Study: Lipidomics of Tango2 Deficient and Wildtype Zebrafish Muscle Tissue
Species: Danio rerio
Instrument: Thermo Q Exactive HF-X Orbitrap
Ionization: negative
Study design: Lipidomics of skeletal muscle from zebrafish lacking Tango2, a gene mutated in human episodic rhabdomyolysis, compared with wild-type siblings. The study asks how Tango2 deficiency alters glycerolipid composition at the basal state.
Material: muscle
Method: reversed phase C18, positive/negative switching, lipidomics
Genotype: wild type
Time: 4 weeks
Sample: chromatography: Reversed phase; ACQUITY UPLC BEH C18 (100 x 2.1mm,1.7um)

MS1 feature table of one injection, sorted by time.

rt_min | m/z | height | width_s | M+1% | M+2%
7.43 | 756.4624 | 3.8e6 | 5 | 45 | -
7.43 | 309.2805 | 3.2e6 | 5 | - | -
7.43 | 535.4746 | 1.9e6 | 5 | 34 | -
7.43 | 810.4874 | 1.8e6 | 7 | 59 | 40
7.43 | 717.4523 | 1.1e6 | 5 | - | -
7.43 | 715.6147 | 1.1e6 | 11 | - | -
7.43 | 579.5018 | 7.2e5 | 8 | - | -
7.43 | 673.3958 | 7.0e5 | 5 | - | -
7.43 | 539.4690 | 5.6e5 | 11 | - | -
7.46 | 495.4431 | 3.4e6 | 8 | 41 | -
7.46 | 472.1195 | 1.9e6 | 9 | - | -
7.46 | 832.5161 | 7.1e5 | 17 | - | -
7.46 | 474.1164 | 5.1e5 | 9 | - | -
7.50 | 620.3092 | 3.4e5 | 8 | - | -
7.50 | 888.0648 | 3.4e5 | 27 | - | -
7.50 | 207.8367 | 3.1e5 | 16 | - | -
7.52 | 808.5155 | 2.4e6 | 8 | 47 | -
7.52 | 748.4953 | 1.2e6 | 8 | 48 | -
7.52 | 936.6205 | 5.5e5 | 8 | 69 | -
7.52 | 681.0461 | 4.0e5 | 15 | - | -
7.52 | 259.8162 | 3.8e5 | 15 | - | -
7.55 | 879.5048 | 3.6e6 | 8 | 52 | 16
7.55 | 231.0638 | 4.3e5 | 31 | - | -
7.55 | 886.5835 | 3.1e5 | 7 | - | -
7.57 | 962.6362 | 1.1e6 | 10 | 45 | -
7.57 | 806.5386 | 5.4e5 | 14 | 55 | -
7.57 | 481.2030 | 5.1e5 | 11 | - | -
7.57 | 842.5021 | 4.0e5 | 5 | - | -
7.57 | 628.0435 | 3.2e5 | 24 | - | -
7.59 | 866.5578 | 4.9e5 | 14 | 50 | -
7.59 | 828.5231 | 3.5e5 | 10 | - | -
7.61 | 765.4526 | 5.4e5 | 11 | 66 | -
7.64 | 856.5164 | 5.4e6 | 7 | 59 | -
7.64 | 852.4854 | 4.9e6 | 16 | - | -
7.64 | 867.5204 | 2.5e6 | 7 | 52 | 22
7.64 | 796.4954 | 2.3e6 | 7 | 55 | 16
7.64 | 860.5027 | 1.5e6 | 8 | 48 | -
7.64 | 887.5223 | 9.4e5 | 8 | - | -
7.64 | 938.5209 | 9.2e5 | 8 | 65 | -
7.64 | 644.4583 | 8.0e5 | 8 | 57 | -
